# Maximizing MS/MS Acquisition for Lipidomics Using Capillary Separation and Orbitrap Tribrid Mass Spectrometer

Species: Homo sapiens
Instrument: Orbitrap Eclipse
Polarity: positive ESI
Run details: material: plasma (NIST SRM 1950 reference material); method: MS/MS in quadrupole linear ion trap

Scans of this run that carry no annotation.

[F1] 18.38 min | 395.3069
mz, Abund
56.9770, 5
69.0780, 6
81.0190, 4
83.0920, 3
95.0920, 4
97.1251, 5
109.0520, 5
123.0440, 4
283.1700, 11
339.2401, 100

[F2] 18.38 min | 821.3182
mz, Abund
83.0760, 46
109.0250, 59
135.0570, 37
160.9880, 35
184.0861, 100
208.8941, 64
247.2131, 56
265.3040, 76
280.1720, 50
282.1990, 45
308.2750, 41
511.3221, 97
522.0590, 51
786.3051, 73

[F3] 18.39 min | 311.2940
mz, Abund
57.0181, 36
69.0240, 21
71.0180, 16
73.0240, 26
81.0480, 12
91.0820, 24
95.0380, 19
97.0930, 14
109.1460, 13
221.0800, 88
225.0430, 44
227.0820, 16
239.0940, 100
293.0830, 12

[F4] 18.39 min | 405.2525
mz, Abund
56.9561, 11
69.0230, 5
71.0850, 11
81.0610, 6
83.0210, 6
95.0800, 9
109.0790, 6
148.9400, 10
224.9820, 6
293.1700, 90
298.1200, 6
349.2510, 100
363.2340, 10
387.3590, 9

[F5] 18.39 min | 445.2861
mz, Abund
71.0620, 19
73.0041, 23
91.0691, 21
119.0580, 29
139.0220, 16
149.0580, 18
166.9850, 19
185.1301, 30
186.1420, 19
203.1261, 100
204.0791, 64
341.0171, 17
358.9750, 98
389.2040, 25

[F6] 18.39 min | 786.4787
mz, Abund
81.0510, 9
86.0651, 4
95.0570, 13
111.0970, 4
123.0370, 5
137.1221, 4
140.0721, 5
168.1750, 4
184.0981, 100
282.2250, 6
290.2570, 16
308.2800, 75
726.2860, 5
768.2520, 4

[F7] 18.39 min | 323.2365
mz, Abund
56.9580, 9
69.0570, 7
81.0700, 6
83.0901, 7
95.0291, 7
98.9440, 6
109.1230, 7
121.0520, 3
123.0670, 9
263.1581, 4
266.0700, 4
267.0330, 16
305.2150, 12
323.2411, 100

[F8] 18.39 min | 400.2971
mz, Abund
57.0701, 19
71.0680, 13
84.9721, 7
88.1011, 13
94.9900, 7
101.1111, 7
111.0710, 15
158.9360, 33
199.2500, 9
215.0780, 100
267.2570, 11
271.1320, 11
277.1371, 10
347.3541, 9

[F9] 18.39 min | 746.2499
mz, Abund
66.9810, 10
68.9300, 18
81.0250, 24
83.0860, 20
95.0940, 35
97.1340, 26
98.0530, 8
109.0571, 27
111.1340, 15
123.1401, 16
224.2811, 49
250.2081, 48
268.2940, 100
282.1900, 64

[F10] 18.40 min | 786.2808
mz, Abund
80.9590, 14
83.1060, 7
85.0641, 7
88.0010, 14
95.1190, 14
97.0660, 8
109.0670, 15
123.1450, 6
154.0371, 6
182.1541, 7
184.0160, 94
290.2310, 30
308.3141, 100
486.0421, 7

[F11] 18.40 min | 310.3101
mz, Abund
56.9550, 23
59.0070, 11
68.9991, 8
71.0430, 16
81.0831, 8
83.0891, 12
85.0640, 13
95.0800, 14
101.0920, 19
109.0910, 11
123.1040, 9
239.2530, 15
256.2350, 9
310.3140, 100

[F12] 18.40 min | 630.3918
mz, Abund
88.0310, 11
109.0950, 4
142.0780, 42
184.9851, 4
213.0610, 3
321.0261, 7
343.1280, 6
377.2430, 100
419.9051, 4
433.3160, 78
455.3641, 5
467.5050, 14
489.0020, 3
489.3370, 34

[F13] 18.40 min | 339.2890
mz, Abund
54.9950, 7
56.9680, 28
67.0831, 7
68.9710, 17
71.0570, 10
81.0340, 10
83.0800, 16
95.0650, 15
97.1320, 14
109.1320, 10
121.0950, 10
123.1650, 8
175.0771, 7
283.1630, 100

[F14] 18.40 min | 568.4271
mz, Abund
89.0940, 100
95.0510, 40
104.0981, 66
119.0930, 40
123.1310, 56
133.0400, 86
145.0171, 42
173.1411, 35
184.0560, 92
185.0350, 37
187.0560, 34
368.3070, 72
476.3411, 72
515.3530, 67

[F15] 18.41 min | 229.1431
mz, Abund
55.0140, 16
56.9581, 6
67.0010, 6
69.0320, 22
94.9901, 8
100.1311, 100
101.0170, 5
108.0800, 22
109.0180, 8
114.0940, 13
115.0980, 9
123.0530, 6
150.9191, 9
172.9931, 6

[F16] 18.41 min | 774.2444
mz, Abund
184.0500, 46
221.0270, 22
225.1020, 18
235.1630, 54
239.0031, 25
241.0590, 17
252.1880, 100
252.9960, 21
253.3140, 18
314.3590, 18
508.9390, 27
540.8420, 16
756.0551, 21
756.3740, 19

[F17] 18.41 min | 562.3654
mz, Abund
85.9941, 4
88.0270, 4
102.1010, 7
104.1281, 67
184.0880, 8
321.2510, 8
377.2260, 97
433.2491, 100
489.3401, 56
502.5070, 10
544.2551, 4

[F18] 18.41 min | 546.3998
mz, Abund
86.0870, 13
88.9750, 7
104.0680, 92
133.1310, 10
146.9230, 8
159.0540, 14
177.1010, 5
184.0860, 46
409.2690, 9
409.6600, 6
451.2800, 5
487.2401, 100
528.4630, 14
546.3990, 79

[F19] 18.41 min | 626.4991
mz, Abund
148.9800, 50
158.9280, 34
220.9850, 81
221.9700, 38
223.0031, 44
225.0260, 90
227.0110, 61
239.0300, 100
240.0480, 47
241.1540, 71
295.1460, 58
297.0450, 65
298.9700, 50
301.0280, 33

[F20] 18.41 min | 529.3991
mz, Abund
86.1131, 5
104.0831, 73
184.0820, 100
346.3570, 3
511.4890, 14

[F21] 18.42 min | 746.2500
mz, Abund
68.9720, 26
81.0600, 42
83.0161, 37
95.1030, 29
109.0591, 42
111.1000, 26
123.1130, 25
184.0320, 33
224.2200, 37
225.2330, 66
250.1480, 25
251.1680, 60
268.3020, 92
269.2940, 100

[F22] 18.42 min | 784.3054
mz, Abund
81.0750, 7
83.0480, 4
95.0261, 13
109.0971, 8
123.0691, 6
184.1100, 38
266.2680, 12
267.2940, 42
292.2130, 47
306.2130, 6
310.2490, 43
485.8070, 7
486.2500, 5
784.3090, 100

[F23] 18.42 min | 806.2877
mz, Abund
95.0670, 5
109.1050, 4
146.9650, 3
183.9850, 54
292.2281, 6
310.3200, 7
490.0800, 5
533.9860, 6
604.0970, 4
674.1591, 3
770.1910, 7
788.3820, 100

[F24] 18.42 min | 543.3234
mz, Abund
301.0650, 5
333.1250, 9
343.2661, 5
357.1161, 11
375.0421, 13
389.2380, 33
401.2320, 10
413.1520, 9
427.2240, 8
431.2160, 100
457.3070, 10
484.3730, 9
487.2791, 55
525.3231, 7

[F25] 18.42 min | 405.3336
mz, Abund
56.9860, 6
71.0181, 4
81.0120, 3
95.1200, 6
97.0430, 3
109.0370, 3
121.0650, 3
123.0820, 5
148.9520, 6
293.2270, 15
349.2040, 40
363.2610, 3
387.3290, 5
405.3380, 100

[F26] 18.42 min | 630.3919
mz, Abund
95.0510, 24
123.0990, 18
142.0781, 61
184.1010, 84
284.0620, 21
356.0850, 19
377.1710, 100
378.2060, 89
433.0840, 43
434.0590, 54
434.3810, 59
468.4211, 41
490.3140, 49
613.3890, 64

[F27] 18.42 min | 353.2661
mz, Abund
56.9400, 100
69.0890, 39
70.9941, 31
81.0730, 42
83.1060, 36
95.0410, 67
99.0801, 49
100.0771, 29
109.0780, 41
125.0740, 20
240.9471, 30
297.2590, 82
317.3661, 21
335.2780, 45

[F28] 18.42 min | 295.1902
mz, Abund
57.0381, 16
68.9890, 3
73.0291, 21
83.0270, 3
91.0161, 23
109.0510, 4
123.1090, 4
137.0220, 4
221.1470, 5
224.9940, 100
227.0130, 18
239.1201, 4
277.1170, 5

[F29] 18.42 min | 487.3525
mz, Abund
62.0380, 4
81.0180, 4
94.9940, 10
97.0711, 4
121.1340, 4
154.8790, 5
203.0421, 7
315.3230, 9
341.2531, 6
346.3940, 100
389.1360, 14
401.2900, 4
431.2660, 16
469.3120, 10

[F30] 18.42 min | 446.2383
mz, Abund
73.0010, 18
90.9910, 16
98.9530, 100
119.0790, 12
123.1090, 8
149.0290, 10
167.0040, 9
203.0331, 10
204.1050, 18
205.1230, 10
335.0190, 9
359.0240, 19
359.9720, 64
390.2610, 17
